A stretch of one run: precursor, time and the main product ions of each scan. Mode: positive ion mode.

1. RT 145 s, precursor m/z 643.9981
strong (>30%): 602.027 641.007
medium (5-30%): 228.977 355.956 361.772 381.057 383.901 434.520 434.939 435.983 467.529 492.653 514.594 515.009 539.998 560.657 641.235 642.018

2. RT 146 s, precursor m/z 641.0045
strong (>30%): 602.030 641.003
medium (5-30%): 188.134 362.046 408.051 412.033 479.830 483.055 487.951 517.992 527.162 582.023 595.118 603.023 608.496 622.034 628.908 638.769

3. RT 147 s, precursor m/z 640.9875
strong (>30%): 601.964 602.022
medium (5-30%): 268.990 290.930 292.075 351.956 371.023 446.859 458.776 469.470 482.748 518.033 541.991 543.006 562.009 582.024 603.028 617.983

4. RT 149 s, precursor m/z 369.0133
strong (>30%): 170.892 204.976 241.134 243.046 244.920 247.939 267.945 288.989 290.971 322.964 325.130 334.370 338.009 339.217 349.003 349.993 356.441 367.143

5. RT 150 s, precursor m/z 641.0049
strong (>30%): 602.024 641.005
medium (5-30%): 111.891 236.040 247.922 253.920 279.043 295.052 338.893 428.925 437.033 490.416 524.130 525.276 540.025 551.210 582.020 619.961

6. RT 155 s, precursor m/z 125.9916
strong (>30%): 84.965
medium (5-30%): 102.973 108.044
weak (<5%): 120.983

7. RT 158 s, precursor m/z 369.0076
strong (>30%): 84.052 101.074 136.082 163.009 175.156 205.207 238.820 247.930 284.145 307.991 324.139 338.991 339.214 339.667 349.013 354.923 360.013 367.115

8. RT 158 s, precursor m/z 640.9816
strong (>30%): 129.171 311.953 316.968 456.072 515.311 540.011 602.021
medium (5-30%): 141.104 248.977 320.198 353.973 484.009 493.424 542.585 564.440 589.611 637.303 638.320

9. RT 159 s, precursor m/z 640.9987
strong (>30%): 602.020 622.031 641.004
medium (5-30%): 92.048 271.079 303.171 365.058 391.976 416.836 426.020 435.220 455.989 480.340 560.119 574.404 617.979 619.652 625.292

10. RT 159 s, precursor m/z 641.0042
strong (>30%): 431.005 465.412 562.009 602.022 641.001
medium (5-30%): 123.999 155.128 243.917 257.131 319.020 337.078 461.496 480.094 507.365 508.106 551.194 568.619 622.031

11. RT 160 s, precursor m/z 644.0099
strong (>30%): 644.010
medium (5-30%): 602.018 641.013 641.503
weak (<5%): 105.003 144.166 166.810 209.131 234.950 235.110 269.906 270.855 424.946 530.057 542.670 570.379 622.049 633.802

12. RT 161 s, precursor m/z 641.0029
strong (>30%): 602.024 640.999
medium (5-30%): 136.082 149.012 192.004 220.999 227.956 268.992 269.930 289.175 331.961 382.919 399.069 443.813 505.490 557.920 562.027 600.079

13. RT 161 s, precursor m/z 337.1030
strong (>30%): 337.107
medium (5-30%): 86.099 99.996 117.076 120.056 120.083 128.076 150.091 157.986 169.008 205.101 206.014 207.088 225.123 272.161 283.046 331.214
weak (<5%): 240.129

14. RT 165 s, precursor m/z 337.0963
strong (>30%): 93.075 109.105 118.078 124.078 173.052 176.062 197.816 204.978 205.098 237.091 264.110 287.890 299.284 310.155 312.912 313.062 325.783 329.199

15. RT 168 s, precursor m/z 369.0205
strong (>30%): 116.080 170.045 187.113 243.100 265.083 278.988 298.002 299.984 308.997 309.193 324.033 339.218 341.254 348.406 349.006 357.221 360.008 367.186

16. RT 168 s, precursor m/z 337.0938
strong (>30%): 121.043 126.092 176.999 177.100 206.901 213.951 214.023 220.032 273.934 277.968 305.050 305.997 310.944 314.004 317.175 321.915 329.208 331.216

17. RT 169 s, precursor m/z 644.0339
strong (>30%): 602.016 641.002 641.515 641.999 642.214
medium (5-30%): 265.938 269.939 328.980 332.953 351.872 366.030 371.968 417.049 434.702 455.998 599.468 599.956 641.117

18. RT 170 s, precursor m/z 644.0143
strong (>30%): 644.014
medium (5-30%): 641.000 641.507
weak (<5%): 299.719 344.094 393.969 429.841 446.439 487.285 520.960 538.110 547.541 552.158 573.211 583.761 591.599 602.025 642.227

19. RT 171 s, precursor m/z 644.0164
strong (>30%): 644.010
medium (5-30%): 602.034 640.999 641.515
weak (<5%): 198.914 212.020 232.940 248.917 255.118 318.939 393.399 424.927 445.041 536.802 562.001 584.981 603.033 642.011

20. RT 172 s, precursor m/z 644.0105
strong (>30%): 644.012
medium (5-30%): 602.020 641.005 641.510
weak (<5%): 167.068 212.910 215.197 227.835 245.938 247.935 269.989 338.102 361.846 375.018 402.975 582.013 603.014 641.432

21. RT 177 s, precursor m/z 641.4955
strong (>30%): 143.132 400.180 462.374 536.538 583.030 590.284 602.025 603.005 639.634
medium (5-30%): 125.998 203.108 269.944 378.949 438.318 485.169 552.821 561.416 581.106

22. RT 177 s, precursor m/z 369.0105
strong (>30%): 81.070 123.075 149.077 161.060 177.072 208.254 215.048 247.932 265.948 274.905 276.167 294.093 296.910 319.935 327.872 348.706 360.005 361.935

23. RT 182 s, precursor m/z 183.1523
strong (>30%): 156.142 159.972 183.153
medium (5-30%): 90.906 97.974 100.077 113.969 131.977 136.029 137.947 140.961 141.954 141.983 143.096 143.965 161.049 161.105 178.986

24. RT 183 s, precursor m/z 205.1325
strong (>30%): 205.134
medium (5-30%): 150.961 167.043 178.124 195.043 203.064
weak (<5%): 95.090 105.076 157.978 165.115 188.945 202.130

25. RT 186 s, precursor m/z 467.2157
strong (>30%): 467.222
medium (5-30%): 109.025 166.087 193.998 195.120 241.043 284.906 289.172 295.123 299.154 367.150 373.441 376.893 378.082 400.204 400.236 403.080 409.699

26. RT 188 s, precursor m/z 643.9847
strong (>30%): 342.039 509.278 523.986 602.029 640.965 641.001 641.503 642.020
medium (5-30%): 195.082 228.119 357.252 414.993 450.780 484.269 490.374 498.933 533.637 585.082

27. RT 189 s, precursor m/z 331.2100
strong (>30%): 331.208
medium (5-30%): 102.975 115.056 136.065 149.064 183.122 201.011 206.873 233.014 254.927 311.095 329.161
weak (<5%): 114.087 160.928 226.898 272.959 295.185 329.199

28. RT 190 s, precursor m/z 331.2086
strong (>30%): 331.210
medium (5-30%): 84.054 132.966 137.058 148.080 149.066 213.948 224.939 243.161 284.056 288.939 309.886 313.211 320.154 323.153 329.193
weak (<5%): 120.961 167.010

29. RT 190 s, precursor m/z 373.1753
strong (>30%): 349.008 358.006
medium (5-30%): 126.052 220.108 229.924 237.935 245.941 246.041 246.927 248.918 291.961 315.213 328.715 329.698 339.708 348.003 348.709 371.170

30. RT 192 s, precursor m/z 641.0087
strong (>30%): 602.010 641.003
medium (5-30%): 208.969 215.142 250.207 263.004 269.910 321.113 322.251 351.926 355.203 379.154 383.835 475.036 477.667 533.257 549.046 607.139

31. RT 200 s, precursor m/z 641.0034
strong (>30%): 602.027 641.003
medium (5-30%): 131.125 132.933 136.080 192.007 269.192 323.204 333.114 351.936 446.397 458.341 539.986 565.010 574.119 582.035 600.159 637.977

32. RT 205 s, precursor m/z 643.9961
strong (>30%): 602.021 641.012 641.506
medium (5-30%): 169.021 256.981 276.077 283.920 309.952 417.171 421.492 433.234 516.189 525.071 539.822 572.073 583.011 597.957 642.005

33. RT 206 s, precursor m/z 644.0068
strong (>30%): 644.011
medium (5-30%): 602.026 637.988 641.010 641.501
weak (<5%): 163.037 177.057 345.868 355.840 537.061 558.740 568.299 571.773 581.552 607.291 622.022 641.229 641.376

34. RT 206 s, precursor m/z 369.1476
strong (>30%): 150.100 155.071 206.161 225.980 251.930 254.114 266.984 288.961 296.947 323.134 329.208 344.054 347.816 349.003 353.192 354.254 355.958 358.015

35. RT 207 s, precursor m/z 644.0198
strong (>30%): 644.011
medium (5-30%): 166.088 217.031 247.933 297.337 317.158 373.965 455.984 457.210 512.658 517.186 596.213 600.515 622.039 631.252 640.963 641.001 641.340

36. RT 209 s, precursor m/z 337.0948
strong (>30%): 102.062 150.068 170.007 173.960 179.002 180.983 184.018 186.011 208.897 230.009 252.957 264.987 265.922 271.071 289.916 304.005 331.209 335.184

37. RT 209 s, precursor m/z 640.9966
strong (>30%): 245.160 265.106 365.141 507.982 602.019
medium (5-30%): 164.052 193.992 236.998 273.298 319.197 384.677 397.973 410.007 427.147 480.083 546.870 577.368 603.045

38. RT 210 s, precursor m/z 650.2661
strong (>30%): 412.322 510.286 570.313 571.313 650.263
medium (5-30%): 161.096 199.152 229.155 255.213 353.180 381.112 463.246 510.250 511.196 511.282 576.939 590.236 591.248

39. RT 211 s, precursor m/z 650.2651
strong (>30%): 510.290 570.305 571.318 650.262
medium (5-30%): 255.211 323.089 337.110 353.186 354.184 394.303 412.322 413.337 472.338 490.421 492.270 511.292 572.322 590.273

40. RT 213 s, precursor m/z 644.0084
strong (>30%): 644.012
medium (5-30%): 294.100 347.350 349.003 371.970 403.143 417.165 438.203 440.057 520.019 576.383 602.023 641.000
weak (<5%): 265.942 372.995 425.393 483.218 590.237

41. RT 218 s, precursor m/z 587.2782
strong (>30%): 343.166
medium (5-30%): 344.170
weak (<5%): 164.073 211.123 343.100 466.236 467.240

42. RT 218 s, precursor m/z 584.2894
strong (>30%): 343.167
medium (5-30%): 124.080 161.138 164.072 210.110 211.123 265.139 344.175 353.182 426.302 464.223 524.278 558.020 584.291
weak (<5%): 212.127 240.085 255.214 269.134

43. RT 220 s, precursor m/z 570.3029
strong (>30%): 510.287 570.310
medium (5-30%): 121.066 161.134 255.216 256.213 353.178 365.287 394.316 412.317 413.328 430.332 454.335 463.255 472.355 511.295 512.289 552.295

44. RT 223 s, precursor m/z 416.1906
strong (>30%): 290.103 291.108
medium (5-30%): 90.062 158.099 218.083 231.087 244.102 292.118 331.224 416.193
weak (<5%): 85.075 159.070 172.082 191.090 199.966 352.329 355.141 397.159

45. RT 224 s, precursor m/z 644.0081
strong (>30%): 644.014
medium (5-30%): 341.148 343.158 466.204 581.510 602.026 602.155 641.010 641.498
weak (<5%): 221.059 351.436 368.789 475.030 487.117 511.706 515.419 596.017 641.707

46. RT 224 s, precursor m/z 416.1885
strong (>30%): 290.105 416.188
medium (5-30%): 152.897 159.086 201.021 218.082 230.081 244.098 272.096 275.159 290.008 291.110 295.098 331.212 339.081 351.678 353.174 371.010

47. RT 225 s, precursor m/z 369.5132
strong (>30%): 120.985 226.997 247.933 271.150 318.993 323.092 350.006 353.248
medium (5-30%): 95.091 165.072 212.909 247.898 288.710 291.952 339.013 341.017 341.702 347.118

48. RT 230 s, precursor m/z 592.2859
strong (>30%): 343.167 344.171
medium (5-30%): 255.210 345.174 466.227 532.276 533.271 589.302 590.306
weak (<5%): 211.126 225.141 226.144 297.127 394.313 467.245 468.250 469.251 589.231

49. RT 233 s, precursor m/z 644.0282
strong (>30%): 602.019 640.993 641.344
medium (5-30%): 144.114 181.095 253.058 253.995 269.123 270.952 275.983 356.004 474.126 481.902 487.859 499.168 612.586 637.263 641.224

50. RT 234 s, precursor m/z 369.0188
strong (>30%): 120.983 161.104 165.007 184.961 214.113 233.042 239.031 247.935 276.074 280.084 289.000 289.161 297.993 302.990 311.032 332.939 348.674 354.984

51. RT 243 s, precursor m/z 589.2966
strong (>30%): 343.166 344.170 464.223 589.304
medium (5-30%): 211.119 333.187 346.192 349.217 359.196 392.203 405.196 406.209 462.206 463.200 465.229 466.233 467.245 587.283

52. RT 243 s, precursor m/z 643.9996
strong (>30%): 251.146 392.005 555.860 577.181 582.024 602.024 622.031 641.493
medium (5-30%): 279.205 379.305 391.165 393.330 393.964 403.194 404.275 476.332 557.158 558.887

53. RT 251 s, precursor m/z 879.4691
strong (>30%): 631.305 632.321 877.450 879.465
medium (5-30%): 99.104 197.124 434.211 463.256 473.995 506.220 507.241 508.244 529.049 617.194 629.287 630.292 633.317 801.117

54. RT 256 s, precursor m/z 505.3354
strong (>30%): 505.341
medium (5-30%): 123.082 157.066 177.138 219.029 242.879 246.922 294.036 331.209 373.090 391.654 429.148 431.239 440.139 455.084 469.347 480.046 489.546

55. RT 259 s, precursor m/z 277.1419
strong (>30%): 277.146
medium (5-30%): 137.026 149.138 155.008 177.009 180.980 181.020 186.008 194.913 204.082 213.927 229.965 229.987 237.129 242.096 259.171 265.030 268.155

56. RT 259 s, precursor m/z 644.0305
strong (>30%): 110.986 163.043 226.198 343.011 365.078 382.997 425.956 459.110 480.954 510.004 515.026 527.055 534.687 577.381 586.395 600.164 622.561 623.059

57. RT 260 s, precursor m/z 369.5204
strong (>30%): 124.080 133.111 190.940 222.945 245.935 247.938 262.934 271.935 285.946 301.117 323.124 327.967 328.387 333.942 348.713 354.144 358.017
medium (5-30%): 249.975

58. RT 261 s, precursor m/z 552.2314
strong (>30%): 413.238 493.195 529.214 530.213
medium (5-30%): 136.917 300.092 349.062 393.110 395.227 431.239 449.256 494.211 511.205 512.207 527.203 529.132 530.003 531.213

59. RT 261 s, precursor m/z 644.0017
strong (>30%): 644.008
medium (5-30%): 95.087 107.075 182.044 221.142 299.096 344.954 360.033 459.557 470.147 529.207 550.182 565.755 603.174 623.048 623.343 641.001 641.505

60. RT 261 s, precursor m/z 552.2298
strong (>30%): 413.237 431.248 529.215 530.212
medium (5-30%): 135.116 331.166 395.231 396.225 414.244 432.252 449.258 493.195 494.191 495.185 511.200 512.208 531.214 547.209

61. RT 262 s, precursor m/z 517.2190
strong (>30%): 142.943 517.219
medium (5-30%): 147.127 160.953 162.116 186.999 199.116 214.107 219.034 239.154 262.123 290.082 299.074 354.171 358.281 367.412 371.890 461.326

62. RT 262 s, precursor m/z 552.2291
strong (>30%): 395.227 413.240 511.204 529.213
medium (5-30%): 163.152 175.149 249.081 323.151 396.228 413.195 414.244 431.245 432.247 493.197 494.197 512.210 530.219 531.223

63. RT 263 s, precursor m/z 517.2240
strong (>30%): 142.942 517.222
medium (5-30%): 162.121 162.947 182.088 302.098 307.021 311.861 324.295 339.221 344.901 392.141 473.320 473.735 478.050 491.200 496.013 515.234

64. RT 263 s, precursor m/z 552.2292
strong (>30%): 413.240 529.215
medium (5-30%): 149.139 270.108 395.228 414.239 431.236 493.198 494.195 511.202 512.202 530.222 531.214
weak (<5%): 163.147 265.120 317.141 331.165 396.232

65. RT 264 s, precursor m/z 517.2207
strong (>30%): 142.941 517.226
medium (5-30%): 142.966 143.943 144.933 160.949 163.050 181.069 254.071 357.275 359.179 465.850 477.103 479.158 479.473 488.059
weak (<5%): 95.093 373.135

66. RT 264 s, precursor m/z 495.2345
strong (>30%): 397.272 398.275
medium (5-30%): 116.063 125.083 149.140 161.137 193.128 217.086 264.929 283.125 353.710 363.057 369.093 415.287 431.214 438.821 460.155 491.897

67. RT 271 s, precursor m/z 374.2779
strong (>30%): 355.264 356.267
medium (5-30%): 145.104 159.120 199.150 213.166 239.181 245.155 254.204 337.253 374.276
weak (<5%): 147.119 185.135 227.145 227.181 255.210 273.186 357.272

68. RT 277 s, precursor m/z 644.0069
strong (>30%): 644.014
medium (5-30%): 191.957 259.007 377.050 406.927 435.985 466.202 471.756 499.016 525.148 534.790 561.255 573.921 598.959 602.025 603.022 610.100 622.063

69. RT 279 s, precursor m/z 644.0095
strong (>30%): 644.009
medium (5-30%): 90.982 215.147 252.757 286.955 374.061 400.885 474.237 501.999 551.688 555.769 567.372 600.339 602.020 608.581 609.504 622.959 623.043

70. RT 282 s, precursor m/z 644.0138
strong (>30%): 644.013
medium (5-30%): 159.116 203.065 313.148 319.121 394.757 400.006 419.213 430.238 455.982 478.005 517.242 540.144 571.126 575.448 589.905 640.996 641.505

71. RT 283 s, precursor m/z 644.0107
strong (>30%): 644.011
medium (5-30%): 113.971 118.091 190.995 262.928 269.936 287.917 288.914 301.172 312.683 391.165 398.968 423.029 442.487 595.084 617.525 619.993 634.817

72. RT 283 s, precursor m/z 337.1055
strong (>30%): 337.106
medium (5-30%): 130.996 211.040 223.955 240.044 242.074 254.105 282.888 296.887 301.020 310.314 310.941 315.893 316.145 325.155 331.019
weak (<5%): 169.104 295.945

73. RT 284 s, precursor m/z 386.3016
strong (>30%): 79.059 81.074 83.090 95.094 96.094 109.105 123.123 165.165 183.172 184.181 231.147 245.021 290.098 296.965 321.161 344.015 344.753 361.892

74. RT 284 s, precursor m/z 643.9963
strong (>30%): 174.947 195.145 237.107 244.973 307.984 315.998 316.874 339.394 377.008 487.280 518.211 549.637 580.221 581.998 583.514 595.019 602.025 640.987

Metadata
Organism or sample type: Homo sapiens
Instrument: impact
Study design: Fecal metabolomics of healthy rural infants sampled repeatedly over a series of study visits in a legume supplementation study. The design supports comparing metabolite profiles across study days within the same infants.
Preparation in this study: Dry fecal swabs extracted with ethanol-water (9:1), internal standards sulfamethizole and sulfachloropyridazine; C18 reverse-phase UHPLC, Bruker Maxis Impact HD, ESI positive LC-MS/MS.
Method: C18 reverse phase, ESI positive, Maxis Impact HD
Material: feces
Clinical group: healthy
Time: day 24
Extract: ethanol-water (9:1)
Study: Malawi Legume Study
